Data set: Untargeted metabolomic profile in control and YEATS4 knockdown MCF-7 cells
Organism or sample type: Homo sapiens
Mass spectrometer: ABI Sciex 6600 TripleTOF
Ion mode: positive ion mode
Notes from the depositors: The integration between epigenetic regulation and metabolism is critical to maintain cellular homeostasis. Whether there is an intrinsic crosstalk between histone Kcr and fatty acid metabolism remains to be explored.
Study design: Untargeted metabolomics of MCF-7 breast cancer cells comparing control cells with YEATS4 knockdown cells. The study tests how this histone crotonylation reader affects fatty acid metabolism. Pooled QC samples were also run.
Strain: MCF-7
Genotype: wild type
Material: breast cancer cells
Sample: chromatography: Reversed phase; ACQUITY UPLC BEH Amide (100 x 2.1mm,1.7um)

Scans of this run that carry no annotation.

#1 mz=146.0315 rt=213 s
strong (>30%): 58.9973 100.0248
medium (5-30%): 57.9880 86.9932

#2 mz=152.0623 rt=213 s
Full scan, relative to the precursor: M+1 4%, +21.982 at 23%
strong (>30%): 110.0378 135.0347
medium (5-30%): 43.0295 55.0302 80.0262 82.0415 107.0364 152.0605

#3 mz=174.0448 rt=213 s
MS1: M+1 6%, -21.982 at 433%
strong (>30%): 110.0378 135.0347
medium (5-30%): 82.0389 107.0350 109.0552 128.1116 130.0660 145.0890 152.0623

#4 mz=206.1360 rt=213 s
strong (>30%): 83.0015 111.0055
medium (5-30%): 56.0587 59.0599 80.0337 98.9777 101.0111 105.9487 106.9637 124.0295 132.0594 133.9606 145.0585 150.0672

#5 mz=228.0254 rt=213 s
strong (>30%): 46.0645 57.0702 83.0002 85.9972 92.0131 96.0591 98.9777 107.0844 110.9893 124.0280 126.0063 127.9621 154.9807 196.8062

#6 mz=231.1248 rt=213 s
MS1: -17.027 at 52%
strong (>30%): 53.0559 56.0577 58.9714 112.9239 115.0243 130.8928 140.1498 144.8470 170.9154 185.1125 189.0937 192.9004 207.2121 213.9933

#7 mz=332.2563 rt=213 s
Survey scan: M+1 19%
strong (>30%): 85.0303 159.0308
medium (5-30%): 97.0327 113.0090 117.8419 123.0501 126.8438 135.1246 137.0789 153.1317 174.0475 205.9214 272.9151 274.0586

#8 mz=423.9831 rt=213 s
strong (>30%): 63.8829 240.9972 265.9853 341.9757 391.6619
medium (5-30%): 96.0660 113.1360 120.9963 130.8252 150.1792 164.0391 184.0757 190.2143 199.8562

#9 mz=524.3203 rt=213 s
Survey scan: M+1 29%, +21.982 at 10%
strong (>30%): 339.3015

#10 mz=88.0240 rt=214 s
strong (>30%): 43.0184 44.0523 46.9548 56.0292 57.9944 58.9961 60.9957 71.0642 73.0000
medium (5-30%): 41.9531 43.9051 52.0767 52.9178 57.0118

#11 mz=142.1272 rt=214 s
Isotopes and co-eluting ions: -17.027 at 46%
strong (>30%): 41.0396 44.0141 49.9002 50.9881 55.0562 56.0534 56.9789 58.9562 60.0272 68.0509 80.0525 83.0001 86.0584 100.9785

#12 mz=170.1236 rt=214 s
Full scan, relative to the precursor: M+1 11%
strong (>30%): 55.0551 83.0885
medium (5-30%): 41.0387 43.0571 44.0132 57.0734 58.0661 67.0564 68.0509 70.0666 79.0585 81.0742 97.1032 110.0731

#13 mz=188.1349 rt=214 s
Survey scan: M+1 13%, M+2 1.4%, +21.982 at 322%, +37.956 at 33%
strong (>30%): 55.0551 79.0572 81.0717 83.0859 97.1032 100.0781 107.0886 124.1155
medium (5-30%): 57.0712 67.0575 69.0726 72.0819 86.0597 125.0944

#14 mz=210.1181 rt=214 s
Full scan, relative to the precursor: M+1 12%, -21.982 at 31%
strong (>30%): 59.0609
medium (5-30%): 42.0351 88.0805 106.0889
weak (<5%): 70.0678 72.0831 83.0885 108.0828 125.1007

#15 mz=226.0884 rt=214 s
strong (>30%): 84.0044 102.9682
medium (5-30%): 40.9506 57.0691 59.0577 69.0352 75.0592 79.0522 82.0592 82.9988 88.0779 102.0149 120.0611 208.0706

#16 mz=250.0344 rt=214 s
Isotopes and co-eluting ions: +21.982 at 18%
strong (>30%): 59.0512 98.9775 152.0638 190.0125
medium (5-30%): 65.9710 79.0547 102.9711 116.0378 128.9304 136.0670 147.0080 149.9965 153.1593 171.9917

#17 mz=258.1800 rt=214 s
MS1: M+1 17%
strong (>30%): 85.0302 98.9775 126.0693
medium (5-30%): 57.0341 60.0827 69.0703 155.0312 258.1769
weak (<5%): 46.9278 99.9826 109.0360 157.0219

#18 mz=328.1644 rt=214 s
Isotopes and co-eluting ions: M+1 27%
strong (>30%): 152.0638 160.0815
medium (5-30%): 57.0712 60.0587 85.0289 98.9887 133.0641 208.1415 227.0096

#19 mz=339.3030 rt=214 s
strong (>30%): 256.9725
medium (5-30%): 98.9775 152.0586
weak (<5%): 198.9668 214.9562

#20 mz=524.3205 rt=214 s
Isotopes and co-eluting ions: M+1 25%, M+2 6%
strong (>30%): 339.3037

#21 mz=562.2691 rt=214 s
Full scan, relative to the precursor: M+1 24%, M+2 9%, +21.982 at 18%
strong (>30%): 339.3011 457.2330 475.2301
weak (<5%): 104.9643 186.2287 210.8979 218.2490 223.9728 253.1412 260.0092 260.9937 317.1480 365.3301 377.3186

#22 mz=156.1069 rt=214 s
strong (>30%): 41.0270 56.0523 56.9694 58.0661 70.0666 70.9600 81.0717 82.0604 83.0616 85.0756 93.0472 95.0630 96.0866 110.0790

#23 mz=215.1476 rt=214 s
strong (>30%): 98.9747 112.9252 154.9385
medium (5-30%): 54.9791 56.9704 60.9595 71.9543 96.0039 108.9553 111.9848 132.0868 142.9721 160.0851 172.9478

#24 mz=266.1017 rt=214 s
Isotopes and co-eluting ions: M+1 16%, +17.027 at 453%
strong (>30%): 136.0638 137.0722 148.0681
medium (5-30%): 82.0312 150.0584 179.0799
weak (<5%): 178.0827

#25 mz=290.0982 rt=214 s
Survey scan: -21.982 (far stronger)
strong (>30%): 136.0670
medium (5-30%): 128.9894 174.0436

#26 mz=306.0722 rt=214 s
strong (>30%): 46.0673 67.9165 81.9078 102.0348 109.1035 128.9863 132.1078 146.9228 201.9016 246.8617 258.7214 265.0301 272.9937 280.2136

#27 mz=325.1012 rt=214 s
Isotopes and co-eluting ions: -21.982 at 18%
strong (>30%): 174.0418 198.9847
medium (5-30%): 91.9645 98.9775 110.8944 160.0869 177.0919 194.9355 213.1510 215.1067 216.9885 225.0109 242.9885 280.1031

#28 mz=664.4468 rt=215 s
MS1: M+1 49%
strong (>30%): 184.0774 387.2959 542.9460 664.4418
medium (5-30%): 174.0473 198.9767 224.8359 237.1594 306.3568 385.2740 428.0362 524.0643 544.9455 545.2637

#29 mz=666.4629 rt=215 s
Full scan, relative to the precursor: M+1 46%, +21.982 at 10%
strong (>30%): 184.0812 666.4575
medium (5-30%): 49.9597 93.0133 99.0363 210.1536 281.1248 387.2959 389.3286 434.4626 484.8740 486.2799 535.4599 664.4454

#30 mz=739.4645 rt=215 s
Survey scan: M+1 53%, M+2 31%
strong (>30%): 99.9432 124.0811 184.0831 262.9203 264.8745 268.2589 284.8958 360.9648 362.3947 389.3231 425.1335 661.4855 666.4684 739.4726

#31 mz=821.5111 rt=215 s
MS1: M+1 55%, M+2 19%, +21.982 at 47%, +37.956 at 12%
strong (>30%): 548.3397 619.3676 690.4333 821.5184
medium (5-30%): 74.9935 117.1106 206.0705 435.2245 486.1095 493.5994 502.4815 527.5447 601.3104 652.9863

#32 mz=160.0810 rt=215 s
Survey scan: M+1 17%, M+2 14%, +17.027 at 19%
strong (>30%): 86.0101 103.0552 105.0752 114.0405 115.0634 117.0573 132.0851 133.0560 142.0711 143.0813 160.0797
medium (5-30%): 58.9940 68.0509 70.9990

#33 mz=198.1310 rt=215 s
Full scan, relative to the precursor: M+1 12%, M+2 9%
strong (>30%): 98.9775
medium (5-30%): 54.9863 71.9531 98.0750 153.0654

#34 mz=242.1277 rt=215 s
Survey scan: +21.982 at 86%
strong (>30%): 98.9775 110.0627
medium (5-30%): 54.9853 71.9543 82.0744 91.0490 99.9825 112.0547 141.0428 142.1616 151.0707 222.0524

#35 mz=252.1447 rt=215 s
strong (>30%): 56.9662 100.9927 128.9894

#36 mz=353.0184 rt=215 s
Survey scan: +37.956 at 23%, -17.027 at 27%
strong (>30%): 56.9662 128.9894 135.0068 136.0654 198.9807 220.9752 252.1806 271.0096
medium (5-30%): 47.0000 57.0733 59.0479 100.9927 102.9425 152.0551

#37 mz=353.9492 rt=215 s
strong (>30%): 59.0631 152.0794 198.9807 285.9142 340.9313
medium (5-30%): 42.0360 47.0637 73.0696 86.0923 87.0521 88.0937 123.0890 161.8074 162.0542

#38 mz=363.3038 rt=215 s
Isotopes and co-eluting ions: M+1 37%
strong (>30%): 53.0825 55.0551 57.0107 71.0879 79.0597 81.0793 86.1014 93.0716 97.0671 107.0872 114.0841 129.0644 131.0888 146.8325

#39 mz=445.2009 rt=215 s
strong (>30%): 95.0698 137.0540 147.0710 160.0833 174.0658 204.0278 215.1499 258.8593 273.7140 294.9939 312.9398 318.9776 355.0058 363.1709

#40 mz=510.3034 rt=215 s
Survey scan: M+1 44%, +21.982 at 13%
strong (>30%): 65.9938 325.2911
medium (5-30%): 55.0572 60.8981 69.0504 85.0432 219.1780 220.2488 228.9490 272.3022 311.2863 338.2767 350.2924 390.9330

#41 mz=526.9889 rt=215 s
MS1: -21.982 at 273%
strong (>30%): 70.9339 89.0605 104.1079 127.0273 141.1480 142.9536 155.0172 164.8661 191.9332 208.1658 221.0880 223.1322 242.0474 342.3210

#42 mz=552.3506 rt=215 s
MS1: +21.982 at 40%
strong (>30%): 95.0602 106.0556 139.0719 153.8645 155.0050 170.8839 185.2098 263.0387 265.9345 281.0588 293.2995 298.2203 367.3394 380.3301

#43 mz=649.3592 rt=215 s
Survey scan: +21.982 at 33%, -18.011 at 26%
strong (>30%): 47.0020 57.9088 94.0449 156.8898 177.1143 193.1794 201.1813 209.8318 231.1851 238.0779 253.3134 259.1805 352.4182 389.3147

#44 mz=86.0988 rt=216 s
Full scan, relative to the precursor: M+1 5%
strong (>30%): 56.0502
medium (5-30%): 42.0360 58.0672 70.0737 71.0760
weak (<5%): 40.0197 41.0297 41.9149 43.0452 44.0141 45.9900 48.0249 49.9965 52.0503

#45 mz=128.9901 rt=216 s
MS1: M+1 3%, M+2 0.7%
strong (>30%): 56.0502 56.9672 82.0579 83.0629 84.0855
medium (5-30%): 42.0323 44.0505 54.0349 57.9708 67.0564 70.0666 74.0689 81.0451 86.0323

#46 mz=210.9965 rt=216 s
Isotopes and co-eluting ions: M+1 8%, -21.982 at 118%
strong (>30%): 56.9662 100.9927
medium (5-30%): 128.9862
weak (<5%): 110.9773

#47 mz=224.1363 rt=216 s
strong (>30%): 180.1044
medium (5-30%): 45.0362 59.0490 69.0714 73.0817 89.9633 95.0548 98.9789 100.9785 120.0827 121.0935 134.1037 136.0654 162.0953

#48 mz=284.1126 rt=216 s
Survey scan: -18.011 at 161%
strong (>30%): 136.0637 137.0705
medium (5-30%): 71.0180

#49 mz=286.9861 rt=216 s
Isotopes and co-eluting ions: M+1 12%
strong (>30%): 136.0654 154.9385 214.9624
medium (5-30%): 44.0523 44.9052 46.0663 59.0598 69.9126 94.1117 100.0584 137.0705 152.0586 196.9519 198.9747

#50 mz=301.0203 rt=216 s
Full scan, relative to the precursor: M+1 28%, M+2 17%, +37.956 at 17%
strong (>30%): 150.9740 156.9708 182.9921 200.9959 210.9836 214.9644 228.9958
medium (5-30%): 40.9452 59.0631 65.0303 70.9351 84.0830 105.0219 122.0807

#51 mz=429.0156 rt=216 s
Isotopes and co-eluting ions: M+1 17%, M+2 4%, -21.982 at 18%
strong (>30%): 256.9724 266.9576 278.9564 338.9776 347.0148 368.9924
medium (5-30%): 69.9819 138.8599 173.1529 174.0788 184.9479 274.9966 296.9620 387.0027

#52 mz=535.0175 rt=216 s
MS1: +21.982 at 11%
strong (>30%): 384.9513 474.9941
medium (5-30%): 72.9760 109.1065 135.0558 135.8196 145.0143 166.8080 183.0682 217.0775 253.8102 266.2578 347.0148 368.9978

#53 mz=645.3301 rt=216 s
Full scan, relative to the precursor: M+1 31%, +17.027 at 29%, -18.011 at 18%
strong (>30%): 385.2850
medium (5-30%): 95.0876 184.0812 201.1713 248.0444 249.7960 261.0367 283.0224 291.3148 311.2416 317.0754 465.2554 474.9879 511.0454

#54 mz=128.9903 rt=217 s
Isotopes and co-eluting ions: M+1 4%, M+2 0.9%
strong (>30%): 56.9662 82.0540 84.0855
medium (5-30%): 41.0405 41.9676 44.0542 56.0513 67.0598 68.0509 70.0525 81.0527 83.0628 111.0542 117.1197

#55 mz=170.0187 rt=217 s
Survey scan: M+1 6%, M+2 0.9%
strong (>30%): 56.9672
medium (5-30%): 100.9926
weak (<5%): 124.0904

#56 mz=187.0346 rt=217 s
strong (>30%): 56.0523 56.9662
medium (5-30%): 46.0100 81.0464 82.0362 83.0616 84.9745 88.0264 95.0616 96.0438 100.9997 104.9686 112.0785 142.0544

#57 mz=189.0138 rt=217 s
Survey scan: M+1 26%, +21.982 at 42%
strong (>30%): 56.9651 98.9775
medium (5-30%): 54.9863 69.0329 70.0642 84.0842 98.1000 100.9926 145.0803 172.0912

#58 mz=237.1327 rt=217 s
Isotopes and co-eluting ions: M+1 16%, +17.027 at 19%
strong (>30%): 120.0842 125.0739
medium (5-30%): 44.0504 82.0159 83.0154 96.0011 98.9789 103.0552 108.0477 131.0486 137.0326

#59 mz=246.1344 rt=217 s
strong (>30%): 85.0315
medium (5-30%): 60.0816 146.0638
weak (<5%): 188.0763

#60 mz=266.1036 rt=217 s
strong (>30%): 136.0653
medium (5-30%): 82.0299 83.0347 85.0354 137.0688 148.0646 179.0761 218.0870
weak (<5%): 45.0343 113.0447 178.0751

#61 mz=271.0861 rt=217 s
strong (>30%): 152.0759
medium (5-30%): 100.9940 128.9910 134.0613 149.0770 150.0584 175.0927 176.1002 219.0844 220.0923
weak (<5%): 163.0916 166.0809

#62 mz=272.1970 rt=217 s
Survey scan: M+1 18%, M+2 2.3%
strong (>30%): 85.0302
medium (5-30%): 83.0885 128.9878 152.0759 153.0775 176.0983 220.0861
weak (<5%): 60.0816 135.0688 177.1031

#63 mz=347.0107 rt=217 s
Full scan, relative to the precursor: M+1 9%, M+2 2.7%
strong (>30%): 184.9498 256.9701
medium (5-30%): 112.9222 156.9602 198.9608 202.9592 211.9584 220.9626 226.9544 229.9729 238.9699 274.9803 347.0069

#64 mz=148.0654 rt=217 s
strong (>30%): 42.0341 44.0514 57.9890 58.9983 60.0598 60.9957 76.0217 84.0481 85.0133 92.0508 93.0336 102.0177 119.0576 148.0629

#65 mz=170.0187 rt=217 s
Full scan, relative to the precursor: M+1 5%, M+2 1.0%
strong (>30%): 56.9662
medium (5-30%): 100.9940
weak (<5%): 124.0873

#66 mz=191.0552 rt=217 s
strong (>30%): 88.0224
medium (5-30%): 58.9961 76.0217

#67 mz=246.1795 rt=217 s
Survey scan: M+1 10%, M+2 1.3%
strong (>30%): 85.0315

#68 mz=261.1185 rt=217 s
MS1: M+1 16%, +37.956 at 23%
strong (>30%): 85.0315
medium (5-30%): 44.0523 86.0623 88.0409 98.9789 102.0575
weak (<5%): 57.0723 60.0816 70.0301 148.0646

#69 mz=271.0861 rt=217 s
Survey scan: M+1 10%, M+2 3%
strong (>30%): 128.9894 134.0613 152.0742
medium (5-30%): 100.9940 149.0770 150.0601 166.0773 175.0927 176.1002 219.0844 220.0923
weak (<5%): 56.9662 122.0651 123.0718

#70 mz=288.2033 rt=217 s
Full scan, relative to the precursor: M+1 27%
strong (>30%): 86.0975 128.9878 152.0759
medium (5-30%): 56.9630 69.0714 71.0867 72.0867 94.0708 100.9884 123.0702 134.0646 176.1002 219.0864 237.0965

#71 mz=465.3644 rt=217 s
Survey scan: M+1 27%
strong (>30%): 184.0792
medium (5-30%): 54.9384 75.8759 83.0436 86.1001 100.9870 104.1136 176.0591 191.0775 228.1756 240.8986 264.2823 344.0262 347.0042

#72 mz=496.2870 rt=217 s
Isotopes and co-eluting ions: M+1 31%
strong (>30%): 311.2639
medium (5-30%): 81.0729 104.1079 184.0773 237.2307

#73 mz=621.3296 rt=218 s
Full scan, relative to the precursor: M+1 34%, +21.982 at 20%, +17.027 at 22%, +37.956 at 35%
strong (>30%): 361.2851
medium (5-30%): 95.0890 129.0612 131.0856 147.1238 161.1376 184.0869 203.1875 261.0412 269.2426 283.0342 287.2489 311.2763 621.3240

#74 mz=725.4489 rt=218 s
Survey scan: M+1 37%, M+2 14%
strong (>30%): 184.0773 283.0200 361.2878 621.3240 638.3947 647.4815 681.4594
medium (5-30%): 48.9005 60.9584 68.0091 134.8908 147.8099 162.1024 177.1049

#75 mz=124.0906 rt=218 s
strong (>30%): 42.0350
medium (5-30%): 80.0500 83.0014 111.0084
weak (<5%): 56.0513 81.0527 124.0873

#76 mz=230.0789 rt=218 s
strong (>30%): 56.9672 98.9789 100.9955
medium (5-30%): 71.9543 87.0298 128.9910 184.1098

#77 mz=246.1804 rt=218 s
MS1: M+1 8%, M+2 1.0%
strong (>30%): 85.0315

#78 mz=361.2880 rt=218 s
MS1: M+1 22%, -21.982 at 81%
strong (>30%): 57.0341 67.0587 79.0584 81.0742 93.0702 95.0918 97.0658 105.0766 107.0915 119.0929 129.0581 131.0936 140.9243 210.9836

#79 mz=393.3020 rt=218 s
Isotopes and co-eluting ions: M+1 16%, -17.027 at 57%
strong (>30%): 376.2737
medium (5-30%): 57.0564 81.0451 85.0782 91.0503 132.8972 139.9301 143.0931 168.9823 176.0778 198.7964 202.9613 211.0224 223.9664

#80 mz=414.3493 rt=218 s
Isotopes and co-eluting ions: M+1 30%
strong (>30%): 84.0817 129.1076 147.1136 414.3536
medium (5-30%): 47.0126 101.1057 121.1508 130.0963 131.0261 204.1503 211.2143 294.2943 357.3239 376.2655

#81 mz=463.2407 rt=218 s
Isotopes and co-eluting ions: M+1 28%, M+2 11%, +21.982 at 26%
strong (>30%): 86.0988 185.1352
medium (5-30%): 70.0643 74.0508 84.0842 102.1186 115.8531 129.0868 146.0655 147.1136 184.0812 332.1733 342.0325 414.3508

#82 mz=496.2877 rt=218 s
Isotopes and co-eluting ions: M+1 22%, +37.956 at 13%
strong (>30%): 311.2664
medium (5-30%): 106.0542 111.1209 121.1059 135.1195 324.2603

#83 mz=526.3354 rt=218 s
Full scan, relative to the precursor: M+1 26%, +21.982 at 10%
strong (>30%): 88.0435 341.3155
medium (5-30%): 98.9845 106.0498 155.0137 267.2838 311.2739 340.3114 354.3071 421.2882

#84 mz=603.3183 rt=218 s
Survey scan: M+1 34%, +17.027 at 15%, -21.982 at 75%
strong (>30%): 198.8578 287.2465 341.3155 354.3098
medium (5-30%): 95.0534 155.0120 155.8863 181.8968 203.9515 243.0082 245.2193 259.2438 269.2404 281.8179

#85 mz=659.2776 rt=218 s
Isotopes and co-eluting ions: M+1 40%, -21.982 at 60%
strong (>30%): 479.2057
medium (5-30%): 43.0000 50.9059 67.9118 70.0349 99.1314 129.0708 135.9572 192.2079 200.7788 269.2473 343.2161 347.9527 365.7357

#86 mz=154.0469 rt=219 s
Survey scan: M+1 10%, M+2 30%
strong (>30%): 91.0570 118.0706 119.0791
medium (5-30%): 77.0397 102.0490 117.0604 129.0517 154.0476
weak (<5%): 65.0405 80.0512 104.0577 125.0205

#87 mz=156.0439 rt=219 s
strong (>30%): 91.0557 93.0472 110.0730 118.0691 119.0745
medium (5-30%): 54.0328 65.0383 81.0477 82.0541 83.0616 92.0629 95.0630 97.0533 104.0534

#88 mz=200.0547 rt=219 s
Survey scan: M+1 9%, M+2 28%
strong (>30%): 118.0691 119.0761 154.0476
medium (5-30%): 91.0557 98.9775

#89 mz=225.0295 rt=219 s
strong (>30%): 118.0691 119.0776 154.0476
medium (5-30%): 70.0678 83.0001 91.0570 96.0810 98.9775 101.9539 111.0054 124.0278 153.0498

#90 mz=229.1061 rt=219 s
strong (>30%): 183.0967
medium (5-30%): 56.9651 74.9387 100.9926 115.0604 115.9636 128.9894 146.0655 146.9245 184.1098 225.0741

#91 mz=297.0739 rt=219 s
strong (>30%): 67.0518 102.1285 140.0681 147.0591 148.1022 149.0273 150.0670 152.0430 180.9409 183.1005 195.1691 248.0776 251.1372 280.0442
